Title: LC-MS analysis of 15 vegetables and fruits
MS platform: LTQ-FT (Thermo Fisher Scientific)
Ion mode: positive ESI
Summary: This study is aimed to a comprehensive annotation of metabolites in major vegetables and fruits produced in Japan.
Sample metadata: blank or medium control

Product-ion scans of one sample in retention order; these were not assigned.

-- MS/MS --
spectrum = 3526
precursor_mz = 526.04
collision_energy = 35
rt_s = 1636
mass	Rel. Int.
175.16	42
176.73	86
239.07	42
257.96	25
271.32	81
279.16	15
283.03	28
293.10	69
302.11	48
309.19	100
322.86	42
323.47	13
327.18	65
367.03	46
385.22	79
394.73	39
423.11	92
480.76	39
481.57	42
482.79	15
485.01	10
498.71	9
507.12	76
509.13	78
517.04	29

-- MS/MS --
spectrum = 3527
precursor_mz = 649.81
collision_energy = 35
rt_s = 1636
mass	Rel. Int.
322.98	32
366.18	23
383.30	66
452.22	29
455.20	42
517.00	16
586.12	69
589.27	58
591.73	62
603.07	30
612.88	38
623.74	23
632.19	100
635.11	33
636.63	31
649.54	84

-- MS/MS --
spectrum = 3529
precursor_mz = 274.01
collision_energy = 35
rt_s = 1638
mass	Rel. Int.
109.02	15
121.06	17
123.01	17
133.23	12
135.05	11
135.93	9
136.80	20
138.06	12
149.16	29
150.20	7
154.88	10
161.06	25
162.97	100
164.06	15
175.27	26
177.11	28
177.77	8
181.87	7
189.15	37
190.10	15
191.29	15
200.34	11
201.07	7
203.06	25
204.41	7
217.05	62
217.76	13
228.90	17
230.10	7
231.15	7
232.12	22
232.85	42
241.66	9
255.50	58
256.22	65
257.08	14

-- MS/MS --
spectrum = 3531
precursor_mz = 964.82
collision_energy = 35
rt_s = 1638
mass	Rel. Int.
492.43	100
904.64	44
944.44	51

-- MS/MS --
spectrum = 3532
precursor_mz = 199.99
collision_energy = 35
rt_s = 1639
mass	Rel. Int.
82.49	4
97.95	2
111.90	4
158.83	100
181.95	11

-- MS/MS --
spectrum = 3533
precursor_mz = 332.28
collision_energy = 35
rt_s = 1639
mass	Rel. Int.
122.94	8
145.25	3
147.82	3
156.14	4
196.12	2
197.02	5
198.12	5
218.98	2
236.06	16
240.00	9
252.82	3
254.02	2
255.21	9
255.92	6
260.05	2
260.77	3
262.16	7
268.98	9
272.18	5
273.02	6
274.17	3
286.25	15
287.35	12
289.91	4
290.95	13
295.61	5
303.69	8
304.29	3
309.14	7
311.52	3
313.85	100
315.03	15
316.86	12
317.89	3
318.70	8
323.19	4

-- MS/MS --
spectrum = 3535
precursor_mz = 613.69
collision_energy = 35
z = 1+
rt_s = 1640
mass	Rel. Int.
177.10	9
243.83	9
307.31	100
308.40	46
310.59	14
335.44	4
349.21	9
371.35	7
415.25	3
455.44	8
473.76	15
497.76	7
528.24	18
543.80	8
569.67	50
573.08	3
588.05	11
594.21	13
594.90	9
597.24	24

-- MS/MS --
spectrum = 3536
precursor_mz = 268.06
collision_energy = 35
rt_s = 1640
mass	Rel. Int.
80.87	2
82.76	6
97.05	2
111.12	9
123.01	5
135.97	13
138.01	3
139.91	3
141.85	2
147.03	6
150.99	5
151.83	3
159.70	7
168.16	2
170.15	3
178.93	6
183.22	5
195.17	3
195.99	3
198.21	3
212.04	45
222.26	9
223.04	4
224.96	20
226.31	24
226.97	100
236.13	8
240.31	24
241.22	5
244.50	3
246.60	5
249.95	87
250.78	3
252.22	7
259.01	7
268.05	2

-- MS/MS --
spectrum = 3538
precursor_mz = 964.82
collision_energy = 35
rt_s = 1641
mass	Rel. Int.
838.29	76
946.55	100

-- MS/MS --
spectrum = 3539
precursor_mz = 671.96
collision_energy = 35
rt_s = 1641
mass	Rel. Int.
237.15	37
246.18	43
297.34	13
307.23	29
320.49	13
327.38	26
353.33	48
396.96	28
433.53	13
468.81	18
472.63	10
512.79	100
546.94	24
568.67	62
580.73	26
609.25	25
627.25	10
630.51	23
653.84	19

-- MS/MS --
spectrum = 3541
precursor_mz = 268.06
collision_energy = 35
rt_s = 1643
mass	Rel. Int.
80.80	8
90.92	5
97.10	5
107.06	3
110.98	3
118.83	2
132.78	4
137.90	4
139.00	4
141.22	4
142.00	3
150.84	8
151.91	10
156.81	3
162.98	2
182.95	4
194.17	10
199.30	8
204.94	7
208.09	2
211.08	7
212.07	57
215.92	4
222.89	11
224.17	4
226.94	90
235.88	6
238.39	8
239.10	6
240.53	3
241.15	3
249.99	100
251.30	9
267.67	2

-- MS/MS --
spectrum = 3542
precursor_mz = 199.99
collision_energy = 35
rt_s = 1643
mass	Rel. Int.
100.01	2
111.92	4
158.85	100
182.02	12
